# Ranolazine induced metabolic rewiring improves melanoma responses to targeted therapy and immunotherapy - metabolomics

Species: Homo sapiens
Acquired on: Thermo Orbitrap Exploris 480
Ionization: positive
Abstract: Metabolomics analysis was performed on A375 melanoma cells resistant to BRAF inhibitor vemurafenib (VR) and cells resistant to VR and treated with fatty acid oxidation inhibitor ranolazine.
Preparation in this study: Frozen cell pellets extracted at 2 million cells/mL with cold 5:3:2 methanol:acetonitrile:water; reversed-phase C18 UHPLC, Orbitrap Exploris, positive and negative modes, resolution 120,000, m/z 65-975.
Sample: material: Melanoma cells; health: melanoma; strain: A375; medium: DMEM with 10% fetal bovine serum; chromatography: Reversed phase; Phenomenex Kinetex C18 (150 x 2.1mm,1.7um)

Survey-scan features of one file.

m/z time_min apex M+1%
159.092 1.78 1.3e5 -
111.969 1.78 9.4e4 -
203.091 1.78 9.0e4 -
206.094 1.78 7.5e4 -
795.913 1.78 6.3e4 -
294.993 1.78 5.7e4 -
168.102 1.78 4.7e4 -
300.202 1.79 4.4e5 13
283.175 1.79 3.1e5 -
457.112 1.79 2.7e5 -
305.157 1.79 2.3e5 -
379.223 1.79 1.9e5 -
438.237 1.79 1.4e5 -
316.223 1.79 1.3e5 -
263.139 1.79 8.5e4 -
185.117 1.79 5.0e4 -
180.102 1.79 3.2e5 -
99.081 1.79 1.5e5 -
229.137 1.79 1.4e5 -
314.181 1.79 9.3e4 -
319.136 1.79 7.8e4 -
262.119 1.79 4.4e4 -
344.228 1.80 8.9e5 15
157.084 1.80 4.8e5 -
135.102 1.80 3.9e5 -
327.201 1.80 2.7e5 -
265.155 1.80 2.4e5 -
349.183 1.80 2.2e5 -
433.248 1.80 1.1e5 -
329.150 1.80 8.0e4 -
363.163 1.80 7.7e4 -
316.212 1.80 7.0e4 -
89.060 1.80 4.8e4 -
201.111 1.80 4.4e4 -
388.254 1.80 6.6e5 16
371.228 1.80 1.7e5 -
358.207 1.80 1.5e5 -
227.089 1.80 1.4e5 -
246.170 1.80 8.1e4 -
297.126 1.80 7.4e4 -
185.117 1.80 5.6e4 -
172.006 1.80 4.4e4 -
377.146 1.80 2.7e5 -
272.186 1.80 1.8e5 -
393.211 1.80 1.3e5 -
304.212 1.80 1.1e5 -
211.094 1.80 5.8e4 -
432.280 1.81 4.4e5 24
130.159 1.81 3.4e5 -
402.233 1.81 1.2e5 -
156.102 1.81 1.2e5 -
437.236 1.81 1.2e5 -
415.254 1.81 1.0e5 -
299.146 1.81 6.6e4 -
151.075 1.81 6.0e4 -
227.175 1.81 5.4e4 -
334.222 1.81 5.2e4 -
174.112 1.81 4.4e4 -
279.170 1.81 9.8e5 14
165.076 1.81 4.5e5 -
210.135 1.81 4.3e5 -
476.307 1.81 3.8e5 -
289.162 1.81 2.2e5 -
288.144 1.81 1.6e5 -
190.090 1.81 1.6e5 -
271.117 1.81 1.5e5 -
451.831 1.81 1.5e5 82
563.210 1.81 1.4e5 -
129.055 1.81 1.4e5 -
446.260 1.81 1.1e5 -
225.109 1.81 1.1e5 -
267.180 1.81 1.0e5 -
309.074 1.81 9.5e4 -
157.086 1.81 8.9e4 -
147.065 1.81 8.0e4 -
459.280 1.81 7.9e4 -
673.717 1.81 4.8e4 -
257.100 1.82 3.7e5 -
520.333 1.82 2.2e5 -
217.107 1.82 1.4e5 -
564.359 1.82 1.4e5 -
183.086 1.82 9.3e4 -
318.227 1.82 7.6e4 -
173.081 1.82 7.2e4 -
141.995 1.82 6.6e4 -
369.152 1.82 4.7e4 -
313.155 1.82 1.4e5 -
608.385 1.82 1.2e5 -
390.197 1.82 9.2e4 -
91.039 1.82 5.8e4 -
181.086 1.82 5.1e4 -
314.217 1.82 4.9e4 -
357.189 1.82 4.8e4 -
114.091 1.83 3.3e5 -
459.256 1.83 2.8e5 21
195.088 1.83 1.1e5 -
263.098 1.83 1.1e5 -
229.236 1.83 7.5e4 -
423.275 1.83 7.4e4 -
112.519 1.83 6.8e4 -
